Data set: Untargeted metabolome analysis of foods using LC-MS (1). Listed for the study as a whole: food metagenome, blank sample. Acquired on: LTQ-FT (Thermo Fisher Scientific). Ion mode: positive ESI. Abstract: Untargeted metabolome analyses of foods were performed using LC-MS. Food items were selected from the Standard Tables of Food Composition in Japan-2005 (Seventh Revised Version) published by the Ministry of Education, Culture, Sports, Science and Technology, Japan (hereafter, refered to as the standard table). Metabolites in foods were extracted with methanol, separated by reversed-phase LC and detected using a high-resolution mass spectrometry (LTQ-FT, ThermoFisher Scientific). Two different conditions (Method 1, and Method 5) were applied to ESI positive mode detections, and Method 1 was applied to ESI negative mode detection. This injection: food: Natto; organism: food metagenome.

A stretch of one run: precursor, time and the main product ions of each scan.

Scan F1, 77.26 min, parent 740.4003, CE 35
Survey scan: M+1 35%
263.256 <0.084>
303.140 <0.094>
313.115 <0.048>
331.095 <0.320>
410.295 <0.283>
478.255 <1.000>

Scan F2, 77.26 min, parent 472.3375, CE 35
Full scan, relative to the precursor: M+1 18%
329.323 <0.264>
355.324 <0.668>
426.290 <0.337>
454.305 <1.000>

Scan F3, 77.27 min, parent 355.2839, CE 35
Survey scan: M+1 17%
157.083 <0.042>
245.202 <0.200>
263.188 <0.683>
265.248 <0.107>
281.109 <0.145>
309.190 <0.043>
313.698 <0.089>
331.712 <0.053>
337.345 <1.000>
340.095 <0.044>

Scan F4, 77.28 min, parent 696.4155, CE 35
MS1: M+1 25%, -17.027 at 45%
355.354 <0.247>
356.205 <1.000>
438.919 <0.217>
481.548 <0.254>
492.415 <0.366>
500.457 <0.289>
517.140 <0.204>
518.030 <0.401>
531.414 <0.372>
538.568 <0.421>
542.051 <0.224>
605.274 <0.198>
609.811 <0.301>
662.013 <0.460>
673.543 <0.195>
678.307 <0.272>
679.486 <0.589>
683.513 <0.407>

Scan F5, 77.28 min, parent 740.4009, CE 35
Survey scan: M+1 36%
263.251 <0.086>
303.140 <0.118>
331.154 <0.362>
410.219 <0.264>
460.169 <0.077>
478.294 <1.000>

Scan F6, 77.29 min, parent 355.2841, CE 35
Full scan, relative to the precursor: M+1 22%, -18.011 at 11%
245.252 <0.233>
263.240 <0.521>
265.222 <0.157>
281.145 <0.100>
313.733 <0.170>
337.266 <1.000>

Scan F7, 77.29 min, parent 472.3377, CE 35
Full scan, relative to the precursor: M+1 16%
329.235 <0.267>
355.307 <0.644>
426.324 <0.415>
454.269 <1.000>

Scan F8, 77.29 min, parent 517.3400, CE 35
245.006 <0.051>
253.219 <0.076>
255.089 <0.111>
274.161 <0.050>
355.429 <0.307>
368.241 <0.146>
370.384 <0.078>
373.208 <0.131>
377.305 <0.182>
402.434 <0.099>
404.890 <0.108>
428.750 <0.052>
458.825 <0.094>
473.368 <0.087>
478.264 <0.059>
481.424 <0.075>
497.407 <0.093>
499.368 <1.000>

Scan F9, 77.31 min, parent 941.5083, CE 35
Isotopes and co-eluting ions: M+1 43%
426.984 <0.257>
559.380 <0.277>
649.523 <0.343>
652.519 <0.265>
681.709 <0.289>
698.439 <0.471>
739.201 <0.248>
788.640 <0.283>
811.266 <0.273>
845.659 <0.220>
862.673 <0.468>
884.038 <0.274>
885.429 <0.292>
895.172 <0.706>
900.898 <0.243>
917.456 <0.672>
920.697 <1.000>
925.233 <0.546>

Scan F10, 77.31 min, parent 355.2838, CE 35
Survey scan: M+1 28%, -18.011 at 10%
245.278 <0.212>
263.226 <0.586>
265.292 <0.193>
281.166 <0.122>
313.937 <0.090>
337.258 <1.000>

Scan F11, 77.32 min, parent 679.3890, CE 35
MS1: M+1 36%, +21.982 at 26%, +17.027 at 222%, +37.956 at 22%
335.934 <0.179>
376.137 <0.177>
614.862 <0.948>
641.514 <1.000>
662.605 <0.362>

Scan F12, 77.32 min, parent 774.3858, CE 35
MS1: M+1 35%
263.151 <0.066>
337.200 <0.133>
365.154 <0.409>
410.225 <0.190>
494.288 <0.074>
512.282 <1.000>
